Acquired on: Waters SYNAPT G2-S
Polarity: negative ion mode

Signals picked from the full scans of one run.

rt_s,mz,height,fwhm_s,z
40,160.842,1.3e4,5,1
40,164.836,3.8e3,5,-
40,146.867,3.1e3,3,-
41,197.808,3.9e4,4,-
41,195.811,2.7e4,4,1
41,199.805,1.6e4,4,-
41,300.004,4.2e3,5,1
41,201.802,2.7e3,4,-
41,170.997,2.5e3,4,-
41,340.000,1.9e3,7,-
41,401.952,1.9e3,4,-
42,343.994,7.6e4,5,1
42,341.999,3.3e3,6,1
42,315.041,2.3e3,6,1
43,219.845,4.9e3,5,-
43,221.842,2.9e3,6,-
43,237.049,1.7e3,5,-
44,200.023,4.1e3,8,1
44,215.067,1.8e3,5,-
46,229.861,4.2e4,4,-
46,174.956,6.2e3,4,-
46,231.857,4.2e3,4,-
46,178.880,2.9e3,4,-
46,184.877,2.2e3,8,1
46,227.866,2.1e3,4,-
46,207.883,1.7e3,4,-
47,130.966,1.8e3,5,-
47,194.906,1.7e3,5,-
48,206.854,6.6e3,5,-
48,208.851,2.7e3,5,-
48,183.848,2.0e3,3,-
49,213.964,2.5e3,4,-
51,306.919,2.0e3,5,-
51,238.932,1.7e3,5,-
52,248.960,2.1e4,7,1
52,316.948,1.9e4,7,1
52,112.986,1.8e4,7,-
52,384.935,1.3e4,7,-
52,452.922,1.3e4,7,1
52,520.909,1.0e4,7,1
52,588.896,1.0e4,7,1
52,180.973,6.9e3,7,-
52,656.884,5.3e3,7,-
53,724.870,4.3e3,8,1
53,860.844,2.9e3,5,-
54,928.830,2.3e3,4,-
54,996.818,1.8e3,4,-
55,378.918,6.1e3,6,1
55,310.930,3.8e3,6,1
55,582.880,3.6e3,5,1
55,446.905,3.5e3,5,-
55,514.892,3.0e3,5,-
55,394.890,2.7e3,5,-
55,650.867,2.3e3,5,-
55,326.903,2.2e3,5,-
55,190.928,2.2e3,5,-
55,718.852,2.2e3,5,-
55,258.916,1.8e3,5,-
57,174.956,2.0e4,5,1
57,304.914,6.3e3,4,-
57,242.943,6.3e3,5,-
57,130.966,4.7e3,5,-
57,146.961,1.8e3,6,-
57,320.885,1.7e3,4,-
57,146.939,1.7e3,5,-
58,194.905,1.7e3,85,-
59,178.881,2.4e3,11,-
62,243.880,2.0e3,231,-
161,339.867,1.6e3,195,-
233,452.922,2.9e3,345,-
242,520.909,2.0e3,362,-
260,213.964,1.1e4,7,1
260,588.897,1.6e3,254,-
274,384.935,3.4e3,350,-
288,168.990,2.0e3,45,-
325,130.966,3.4e3,303,-
330,195.064,3.1e3,6,-
336,174.956,1.1e4,399,-
337,146.961,1.6e3,298,-
343,310.931,2.6e3,279,-
372,121.029,2.4e3,5,-
372,189.017,1.9e3,5,-
372,250.987,1.7e3,4,-
376,269.045,1.2e4,11,1
378,209.080,9.7e3,5,1
378,187.097,7.8e3,4,1
378,277.066,3.2e3,4,-
387,514.283,4.4e3,5,1
395,150.002,1.1e4,5,1
397,277.908,4.6e3,6,1
397,197.951,4.3e3,6,1
400,353.063,2.0e3,6,1
404,171.103,1.9e3,11,-
407,285.040,2.1e3,10,-
411,201.113,5.4e3,4,-
411,223.095,5.1e3,7,-
414,285.076,3.3e3,5,1
415,303.086,1.7e3,6,-
426,394.886,6.3e3,7,1
427,165.979,7.3e5,5,1
427,354.947,5.3e4,5,-
427,134.007,2.4e4,5,1
427,555.870,2.3e4,5,1
427,356.943,7.6e3,5,-
427,487.236,5.6e3,6,1
427,295.936,1.8e3,5,-
428,181.974,8.5e3,7,1
430,150.002,6.3e3,7,1
433,269.045,3.6e3,7,1
439,215.129,7.5e3,5,-
439,237.111,5.1e3,5,-
448,242.176,9.2e3,4,-
448,264.158,2.3e3,4,-
449,299.092,1.8e3,5,-
453,295.609,1.8e4,13,2
453,614.206,2.9e3,13,1
453,387.147,2.4e3,5,-
456,329.233,3.6e3,5,1
459,275.026,1.3e4,4,-
459,189.973,3.5e3,4,-
459,407.279,3.3e3,4,1
460,447.134,5.4e3,5,1
460,475.266,2.0e3,6,-
465,229.145,5.0e3,4,-
465,251.127,3.4e3,6,-
466,427.210,1.7e3,13,1
469,496.273,7.1e3,13,1
469,299.092,4.1e3,4,1
469,317.103,2.5e3,4,-
470,296.617,3.0e5,12,2
470,616.222,3.7e4,12,1
470,594.240,6.0e3,13,1
470,684.209,5.2e3,12,1
470,514.283,3.5e3,14,1
470,752.196,3.4e3,13,1
471,407.280,2.2e3,5,-
471,820.183,1.9e3,13,1
472,305.082,2.0e3,4,-
477,315.136,5.8e3,6,1
482,293.179,1.3e4,5,1
486,441.225,2.5e3,14,1
488,453.225,2.2e3,25,-
489,243.160,3.4e3,3,-
489,265.142,2.9e3,6,-
492,251.132,6.0e3,6,1
493,301.072,3.6e3,3,-
493,269.130,1.8e3,16,-
497,619.288,4.8e3,32,1
500,617.293,1.1e4,9,1
501,274.885,1.8e3,56,1
503,312.132,3.5e3,62,2
503,629.294,2.1e3,8,1
505,455.241,2.3e4,19,1
505,523.228,2.4e3,24,-
507,307.158,2.5e3,6,-
508,194.906,2.7e3,39,-
509,295.158,5.5e3,5,-
509,467.240,4.6e3,11,1
509,621.301,2.0e3,42,-
510,643.308,2.3e3,8,1
511,476.277,4.4e3,25,1
511,859.688,2.3e3,87,-
512,747.391,2.5e3,18,1
513,265.148,1.9e5,5,1
513,333.135,5.4e3,5,1
513,632.312,3.6e3,16,1
513,405.065,2.4e3,6,-
514,500.277,5.9e3,33,1
514,524.277,2.1e3,19,-
516,339.184,4.0e3,6,-
518,631.308,1.2e4,14,-
519,469.256,4.2e4,17,1
519,297.153,7.0e3,14,1
519,481.256,5.4e3,43,1
519,537.243,3.2e3,22,1
520,439.246,1.6e4,11,1
521,374.244,1.6e4,4,-
521,538.402,1.6e3,58,-
522,387.285,2.4e3,4,-
522,383.210,2.1e3,4,-
523,452.277,1.5e4,18,1
523,321.210,9.3e3,6,1
523,669.323,3.5e3,8,1
523,520.266,2.0e3,31,-
524,251.129,3.3e3,5,-
525,467.318,2.6e3,65,-
526,546.280,2.9e3,91,1
529,309.174,2.2e4,6,1
529,534.370,1.6e3,41,-
530,507.272,6.4e3,14,1
531,465.303,3.9e3,71,-
531,585.339,2.3e3,10,1
532,857.672,2.6e3,48,-
532,615.538,2.3e3,85,-
533,525.282,7.6e3,37,1
534,478.293,2.1e4,66,1
534,279.163,1.4e4,6,1
534,495.273,2.7e3,34,-
535,288.619,5.1e3,37,2
535,776.381,3.5e3,54,-
